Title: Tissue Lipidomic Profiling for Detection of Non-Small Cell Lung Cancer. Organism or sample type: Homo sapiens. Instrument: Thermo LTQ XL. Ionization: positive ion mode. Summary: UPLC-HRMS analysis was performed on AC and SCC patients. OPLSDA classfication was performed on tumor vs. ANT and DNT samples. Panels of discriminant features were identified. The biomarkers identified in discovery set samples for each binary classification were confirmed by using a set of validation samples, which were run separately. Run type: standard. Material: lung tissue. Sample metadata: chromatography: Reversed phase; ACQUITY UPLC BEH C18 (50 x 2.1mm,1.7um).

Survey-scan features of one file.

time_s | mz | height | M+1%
1057 | 451.3032 | 1.6e5 | -
1057 | 721.6436 | 1.4e5 | -
1058 | 1020.9881 | 3.7e5 | 84
1058 | 327.0780 | 2.4e5 | -
1058 | 241.1282 | 1.8e5 | -
1058 | 246.0950 | 1.5e5 | -
1058 | 350.3261 | 1.2e5 | -
1059 | 141.1638 | 2.1e5 | -
1059 | 214.1801 | 1.7e5 | -
1059 | 163.1481 | 1.5e5 | -
1059 | 231.2513 | 1.3e5 | -
1060 | 702.4125 | 2.5e5 | -
1060 | 556.4426 | 2.1e5 | -
1060 | 339.3733 | 2.0e5 | -
1060 | 256.2270 | 1.9e5 | -
1060 | 163.1230 | 1.5e5 | -
1060 | 449.1177 | 1.4e5 | -
1061 | 382.3316 | 1.8e5 | -
1061 | 778.6559 | 1.6e5 | -
1061 | 394.3530 | 1.5e5 | -
1062 | 433.2418 | 1.6e5 | -
1063 | 504.8217 | 2.3e5 | -
1063 | 365.0687 | 2.2e5 | -
1063 | 177.1274 | 1.9e5 | -
1063 | 172.1525 | 1.8e5 | -
1063 | 341.3048 | 1.5e5 | -
1065 | 273.1673 | 1.7e5 | -
1065 | 146.0924 | 1.3e5 | -
1066 | 172.2059 | 1.9e5 | -
1067 | 365.2937 | 2.6e5 | -
1067 | 139.0754 | 1.9e5 | -
1067 | 283.2825 | 1.7e5 | -
1067 | 311.3139 | 1.2e5 | -
1068 | 205.0584 | 3.8e5 | -
1068 | 241.2162 | 1.7e5 | -
1068 | 223.1484 | 1.7e5 | -
1069 | 624.2364 | 2.4e5 | -
1069 | 849.7733 | 2.1e5 | -
1069 | 409.3385 | 1.6e5 | -
1069 | 425.3042 | 1.3e5 | -
1070 | 279.2723 | 1.5e5 | -
1072 | 322.3187 | 2.1e5 | -
1072 | 158.0965 | 1.9e5 | -
1072 | 808.7378 | 1.6e5 | -
1073 | 356.3158 | 2.4e5 | -
1074 | 155.1066 | 1.7e5 | -
1074 | 309.0191 | 1.6e5 | -
1074 | 406.3014 | 1.5e5 | -
